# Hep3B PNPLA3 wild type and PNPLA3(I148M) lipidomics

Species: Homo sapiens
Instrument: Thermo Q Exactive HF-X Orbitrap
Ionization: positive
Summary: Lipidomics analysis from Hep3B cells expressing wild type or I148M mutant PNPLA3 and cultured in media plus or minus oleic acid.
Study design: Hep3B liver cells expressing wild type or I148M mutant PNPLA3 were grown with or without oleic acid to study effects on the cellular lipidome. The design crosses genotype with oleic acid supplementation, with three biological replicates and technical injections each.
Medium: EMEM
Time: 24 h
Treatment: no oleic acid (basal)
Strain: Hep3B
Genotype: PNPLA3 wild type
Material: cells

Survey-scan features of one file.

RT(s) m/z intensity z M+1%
1320 943.289 1.1e6 - -
1320 926.580 1.0e6 - -
1320 1959.849 9.2e5 1 92
1320 703.654 9.0e5 - -
1320 672.525 8.9e5 - -
1320 927.570 8.1e5 - -
1320 725.608 8.0e5 - -
1320 944.306 7.0e5 - -
1320 1327.207 6.7e5 - -
1320 318.300 5.3e5 - -
1321 990.905 6.4e6 1 71
1321 759.673 2.4e6 - -
1321 777.652 1.4e6 1 58
1321 935.772 1.2e6 - -
1321 1411.297 1.0e6 1 137
1321 384.326 1.0e6 - -
1321 504.041 8.4e5 - -
1321 663.640 6.1e5 - -
1321 468.390 6.0e5 - -
1322 985.894 5.2e6 - -
1322 526.431 1.8e6 - -
1322 1689.541 9.6e5 1 124
1322 605.550 8.9e5 - -
1322 1716.559 8.2e5 - -
1322 1854.737 5.9e5 - -
1322 399.250 5.8e5 - -
1322 989.860 5.3e5 - -
1322 955.809 3.5e6 - -
1322 383.331 1.2e6 - -
1322 942.843 7.8e5 - -
1322 537.535 6.9e5 - -
1322 761.699 6.8e5 - -
1323 798.712 5.3e6 1 59
1323 1852.730 1.7e6 - -
1323 760.696 8.0e5 - -
1323 512.301 7.0e5 - -
1323 734.680 7.0e5 - -
1324 607.566 2.3e6 1 48
1324 702.650 2.0e6 - -
1324 579.535 1.7e6 1 37
